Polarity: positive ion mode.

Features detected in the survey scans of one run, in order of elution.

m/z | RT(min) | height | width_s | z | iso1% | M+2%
265.939 | 0.73 | 4.2e1 | 3 | - | - | -
740.829 | 0.73 | 3.9e1 | 4 | - | - | -
486.882 | 0.73 | 3.6e1 | 4 | - | - | -
860.772 | 0.73 | 3.4e1 | 3 | - | - | -
201.982 | 0.74 | 1.7e2 | 4 | - | - | -
673.832 | 0.74 | 1.4e2 | 3 | - | - | -
284.932 | 0.74 | 1.0e2 | 3 | - | - | -
241.988 | 0.74 | 1.0e2 | 4 | - | - | -
416.882 | 0.74 | 9.9e1 | 4 | - | - | -
560.854 | 0.74 | 9.5e1 | 3 | - | - | -
626.862 | 0.74 | 8.5e1 | 3 | - | - | -
788.801 | 0.74 | 5.7e1 | 4 | - | - | -
758.806 | 0.74 | 5.2e1 | 3 | - | - | -
545.865 | 0.74 | 5.1e1 | 4 | - | - | -
263.941 | 0.74 | 4.9e1 | 3 | - | - | -
616.829 | 0.74 | 4.8e1 | 3 | - | - | -
102.975 | 0.74 | 4.7e1 | 4 | - | - | -
915.763 | 0.74 | 4.5e1 | 3 | - | - | -
513.884 | 0.74 | 4.5e1 | 3 | - | - | -
238.893 | 0.74 | 4.4e1 | 4 | - | - | -
285.932 | 0.74 | 4.0e1 | 3 | - | - | -
743.815 | 0.74 | 3.8e1 | 3 | - | - | -
752.795 | 0.74 | 3.5e1 | 3 | - | - | -
222.915 | 0.74 | 3.5e1 | 3 | - | - | -
114.107 | 0.74 | 1.9e2 | 3 | - | - | -
130.023 | 0.74 | 4.9e1 | 4 | - | - | -
606.835 | 0.74 | 4.4e1 | 4 | - | - | -
294.851 | 0.80 | 1.7e2 | 3 | - | - | -
207.900 | 0.80 | 1.1e2 | 2 | - | - | -
846.573 | 0.83 | 9.0e1 | 4 | - | - | -
133.066 | 0.84 | 8.0e1 | 3 | - | - | -
104.360 | 0.85 | 1.0e2 | 2 | - | - | -
131.059 | 0.85 | 8.6e1 | 3 | - | - | -
105.116 | 0.85 | 1.1e2 | 3 | - | - | -
104.405 | 0.85 | 5.2e1 | 2 | - | - | -
102.057 | 0.86 | 8.8e1 | 3 | - | - | -
252.018 | 0.86 | 4.6e1 | 2 | - | - | -
176.109 | 0.87 | 1.3e2 | 3 | - | - | -
219.031 | 0.87 | 1.2e2 | 4 | - | - | -
159.082 | 0.88 | 1.4e2 | 4 | - | - | -
115.091 | 0.90 | 4.7e1 | 4 | - | - | -
353.088 | 0.90 | 1.1e2 | 3 | - | - | -
605.016 | 0.90 | 5.2e1 | 5 | - | - | -
405.016 | 0.90 | 3.6e1 | 5 | - | - | -
213.073 | 0.90 | 3.4e1 | 3 | - | - | -
228.054 | 0.91 | 9.6e1 | 3 | - | - | -
148.067 | 0.92 | 1.5e2 | 4 | - | - | -
174.046 | 0.92 | 5.2e1 | 4 | - | - | -
115.042 | 0.92 | 3.6e1 | 4 | - | - | -
325.116 | 0.93 | 1.8e2 | 2 | - | - | -
448.170 | 0.93 | 7.7e1 | 4 | - | - | -
106.053 | 0.93 | 4.5e1 | 4 | - | - | -
805.159 | 0.93 | 3.9e1 | 3 | - | - | -
1038.188 | 0.93 | 3.8e1 | 2 | - | - | -
127.043 | 0.94 | 1.5e2 | 3 | - | - | -
103.025 | 0.94 | 1.3e2 | 2 | - | - | -
723.176 | 0.94 | 1.3e2 | 3 | - | - | -
758.117 | 0.94 | 1.3e2 | 3 | - | - | -
776.090 | 0.94 | 1.1e2 | 3 | - | - | -
742.131 | 0.94 | 1.0e2 | 3 | - | - | -
320.045 | 0.94 | 1.0e2 | 2 | - | - | -
145.055 | 0.94 | 8.2e1 | 3 | - | - | -
360.155 | 0.94 | 7.8e1 | 3 | - | - | -
365.103 | 0.94 | 6.8e1 | 3 | - | - | -
261.041 | 0.94 | 5.2e1 | 4 | - | - | -
163.065 | 0.94 | 5.1e1 | 3 | - | - | -
157.020 | 0.94 | 4.3e1 | 4 | - | - | -
129.024 | 0.94 | 3.8e1 | 3 | - | - | -
846.965 | 0.95 | 1.1e2 | 3 | - | - | -
303.034 | 0.95 | 1.1e2 | 4 | - | - | -
177.046 | 0.95 | 7.8e1 | 3 | - | - | -
659.094 | 0.95 | 7.4e1 | 3 | - | - | -
848.961 | 0.95 | 5.4e1 | 4 | - | - | -
563.056 | 0.95 | 5.2e1 | 4 | - | - | -
189.043 | 0.95 | 5.0e1 | 5 | - | - | -
868.970 | 0.95 | 4.4e1 | 4 | - | - | -
820.067 | 0.95 | 3.9e1 | 3 | - | - | -
542.072 | 0.95 | 3.5e1 | 2 | - | - | -
455.964 | 0.96 | 1.3e2 | 4 | - | - | -
482.107 | 0.96 | 9.1e1 | 4 | - | - | -
499.958 | 0.96 | 8.8e1 | 4 | - | - | -
524.057 | 0.96 | 3.5e1 | 3 | - | - | -
230.997 | 0.97 | 7.5e1 | 10 | - | - | -
517.007 | 0.97 | 4.2e1 | 4 | - | - | -
383.084 | 1.01 | 5.6e1 | 3 | - | - | -
298.099 | 1.03 | 5.2e1 | 6 | - | - | -
431.976 | 1.05 | 8.7e1 | 7 | - | - | -
430.969 | 1.06 | 6.0e1 | 11 | - | - | -
157.020 | 1.12 | 3.5e1 | 4 | - | - | -
175.126 | 1.16 | 4.3e1 | 7 | - | - | -
229.955 | 1.18 | 4.4e1 | 5 | - | - | -
177.045 | 1.18 | 3.9e1 | 4 | - | - | -
141.022 | 1.20 | 4.9e1 | 7 | - | - | -
182.037 | 1.26 | 1.1e2 | 3 | - | - | -
344.085 | 1.26 | 9.5e1 | 3 | - | - | -
477.963 | 1.26 | 7.3e1 | 2 | - | - | -
382.045 | 1.26 | 6.7e1 | 3 | - | - | -
118.089 | 1.29 | 1.7e2 | 4 | - | - | -
277.037 | 1.29 | 1.1e2 | 11 | - | - | -
302.140 | 1.30 | 1.0e2 | 3 | - | - | -
